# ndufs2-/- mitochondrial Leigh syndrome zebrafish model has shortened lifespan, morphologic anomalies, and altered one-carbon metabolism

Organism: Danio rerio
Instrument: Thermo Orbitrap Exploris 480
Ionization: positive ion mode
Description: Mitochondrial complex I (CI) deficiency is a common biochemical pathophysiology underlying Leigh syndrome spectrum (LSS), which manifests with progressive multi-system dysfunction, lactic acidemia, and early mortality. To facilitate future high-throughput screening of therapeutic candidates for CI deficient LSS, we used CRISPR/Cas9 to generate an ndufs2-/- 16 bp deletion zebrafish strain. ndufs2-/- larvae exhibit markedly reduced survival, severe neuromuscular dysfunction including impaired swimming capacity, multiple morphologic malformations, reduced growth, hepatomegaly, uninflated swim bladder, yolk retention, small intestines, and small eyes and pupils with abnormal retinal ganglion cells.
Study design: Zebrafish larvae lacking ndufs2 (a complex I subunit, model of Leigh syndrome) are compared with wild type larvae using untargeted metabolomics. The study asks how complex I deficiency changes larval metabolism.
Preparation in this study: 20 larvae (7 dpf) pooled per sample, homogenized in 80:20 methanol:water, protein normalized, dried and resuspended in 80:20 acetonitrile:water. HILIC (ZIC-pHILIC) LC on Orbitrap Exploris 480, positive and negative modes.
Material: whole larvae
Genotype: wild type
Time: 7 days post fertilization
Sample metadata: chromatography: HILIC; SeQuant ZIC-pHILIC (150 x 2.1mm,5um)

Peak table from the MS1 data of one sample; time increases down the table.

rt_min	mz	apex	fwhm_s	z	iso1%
8.32	672.182	1.2e6	11	1	20
8.32	382.111	5.8e5	9	-	-
8.32	116.034	5.8e5	10	-	-
8.32	694.164	4.5e5	10	-	-
8.32	263.051	4.3e5	13	-	-
8.32	374.097	2.6e5	11	-	-
8.32	404.093	2.5e5	10	-	-
8.32	178.009	2.3e5	6	-	-
8.32	487.074	1.9e5	13	-	-
8.32	355.139	1.5e5	9	-	-
8.32	420.067	1.1e5	9	-	-
8.32	627.676	9.6e4	11	-	-
8.32	587.159	8.8e4	7	-	-
8.34	184.077	1.3e6	10	-	-
8.34	184.078	4.4e5	10	-	-
8.34	340.029	3.6e5	21	-	-
8.34	117.030	2.3e5	7	-	-
8.34	490.113	2.1e5	7	-	-
8.34	707.709	1.4e5	10	-	-
8.37	511.098	1.5e6	10	1	18
8.37	172.072	1.3e6	6	-	-
8.37	270.101	1.0e6	10	1	21
8.37	134.056	7.3e5	10	-	-
8.37	527.072	5.3e5	10	-	-
8.37	306.094	3.2e5	11	-	-
8.37	378.072	2.9e5	10	-	-
8.37	360.062	2.1e5	7	-	-
8.37	264.040	2.1e5	10	-	-
8.37	1047.132	2.0e5	17	-	-
8.37	202.155	1.8e5	16	-	-
8.37	140.002	1.8e5	17	-	-
8.37	221.026	1.7e5	10	-	-
8.37	858.894	1.7e5	10	-	-
8.37	1047.466	1.5e5	16	3	103
8.37	237.000	1.4e5	11	-	-
8.37	533.080	1.4e5	9	-	-
8.37	345.141	1.4e5	10	-	-
8.37	433.242	1.3e5	11	-	-
8.37	549.054	1.1e5	10	-	-
8.37	716.146	1.1e5	7	-	-
